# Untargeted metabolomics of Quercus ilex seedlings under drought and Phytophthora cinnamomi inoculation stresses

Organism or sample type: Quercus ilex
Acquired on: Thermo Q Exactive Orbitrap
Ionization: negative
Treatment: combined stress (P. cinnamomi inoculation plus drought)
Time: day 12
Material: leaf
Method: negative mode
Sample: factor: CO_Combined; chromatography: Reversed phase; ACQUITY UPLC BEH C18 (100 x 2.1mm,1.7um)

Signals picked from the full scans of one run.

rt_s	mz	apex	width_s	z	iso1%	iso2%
625	632.3178	8.6e5	2	1	30	-
626	115.9205	5.0e6	2	-	-	-
626	91.0036	4.5e6	1	-	-	-
626	476.2780	2.7e6	2	1	24	-
626	129.9362	7.2e5	34	-	-	-
627	407.2223	1.8e6	2	1	30	-
629	561.3274	6.4e6	2	1	37	5
629	629.3150	1.3e6	2	1	27	-
629	113.5561	1.2e6	3	-	-	-
629	99.9256	1.0e6	3	-	-	-
629	78.9589	2.0e6	23	-	-	-
629	112.4191	1.2e6	3	-	-	-
629	397.2260	4.6e6	3	1	19	4
629	116.9208	7.0e5	72	-	-	-
630	339.1994	5.1e6	16	1	21	3
630	421.2262	2.0e6	3	1	25	-
630	99.9256	1.0e6	8	-	-	-
630	725.3957	1.1e6	2	1	46	-
630	519.3683	8.4e5	3	1	32	-
630	505.3017	7.8e5	2	1	27	-
630	540.3301	6.5e5	2	1	26	-
630	699.3801	5.1e6	2	1	36	9
630	767.3678	1.5e6	2	1	41	-
632	115.9205	4.7e6	2	-	-	-
632	113.5548	1.0e6	3	-	-	-
632	112.4205	1.0e6	2	-	-	-
633	441.2524	2.4e6	3	1	24	-
633	379.2337	1.0e6	2	-	-	-
633	91.0036	5.0e6	8	1	3	-
633	271.2278	6.8e5	2	1	26	-
633	447.2213	6.5e5	2	1	32	-
634	537.3275	1.8e6	2	1	30	-
634	113.5572	7.9e5	2	-	-	-
634	112.4187	1.1e6	2	-	-	-
635	113.5563	1.1e6	3	-	-	-
635	725.3958	8.7e5	2	1	37	-
635	566.3458	7.3e6	2	1	32	6
635	112.9819	3.6e6	7	-	-	-
635	634.3332	1.3e6	2	1	33	-
635	595.2885	9.8e5	3	1	30	-
636	478.2936	1.5e6	2	1	26	-
636	485.2787	1.4e6	3	1	23	-
636	115.9205	5.0e6	3	-	-	-
636	91.0036	4.3e6	7	-	-	-
636	608.3177	2.0e6	2	1	27	-
636	519.3685	1.2e6	2	1	29	-
636	587.3562	1.2e6	2	1	44	-
636	676.3048	8.9e5	2	1	31	-
636	112.4184	9.5e5	1	-	-	-
637	452.2779	1.8e6	2	1	20	-
637	113.5564	9.3e5	2	-	-	-
637	407.2223	3.1e6	2	1	31	-
637	78.9589	1.9e6	9	-	-	-
637	455.3527	6.1e6	2	1	28	5
637	523.3398	3.1e6	2	1	31	7
637	501.3584	2.1e6	2	1	36	-
637	591.3274	1.4e6	2	1	34	-
637	339.2324	6.6e5	2	-	-	-
638	115.9205	5.0e6	2	-	-	-
638	563.3432	4.2e6	2	1	27	10
638	631.3305	7.7e5	2	1	36	-
639	537.3275	2.1e6	2	1	28	-
640	113.5561	8.9e5	3	-	-	-
640	112.4191	8.8e5	3	-	-	-
640	566.3459	6.5e6	2	1	29	7
640	78.9589	1.9e6	3	-	-	-
640	154.9735	1.5e6	5	-	-	-
640	634.3332	1.3e6	2	1	29	-
640	463.2911	7.1e5	4	1	27	-
641	478.2935	8.8e5	2	1	22	-
641	113.5547	9.7e5	3	-	-	-
642	271.2278	1.1e6	2	1	19	-
642	115.9205	5.1e6	3	-	-	-
643	523.3398	1.0e6	2	1	45	-
643	455.3527	7.9e5	2	1	39	-
643	481.2570	6.2e6	3	1	25	4
643	563.3431	2.2e6	2	1	34	7
643	591.3276	8.0e5	2	1	39	-
643	361.1663	1.5e6	3	1	18	-
643	549.2442	9.4e5	3	1	29	-
645	91.0036	4.1e6	9	-	-	-
645	112.4189	1.1e6	2	-	-	-
645	115.9205	4.7e6	3	-	-	-
646	238.9314	7.1e5	267	-	-	-
647	113.5557	1.2e6	2	-	-	-
647	112.4193	1.1e6	3	-	-	-
648	507.2721	1.3e6	2	1	24	-
648	110.9757	7.1e6	37	-	-	-
648	99.9257	1.1e6	113	-	-	-
649	112.4198	1.0e6	6	-	-	-
651	115.9205	4.7e6	4	-	-	-
652	112.4181	6.7e5	2	-	-	-
652	353.2152	2.1e6	11	1	23	-
652	549.2442	9.2e5	3	1	29	-
652	481.2569	5.8e6	3	1	23	-
652	91.0036	4.4e6	1	-	-	-
652	555.2837	2.3e6	3	1	23	-
652	113.5554	9.4e5	5	-	-	-
653	91.0036	3.8e6	2	1	3	-
654	115.9205	4.7e6	2	-	-	-
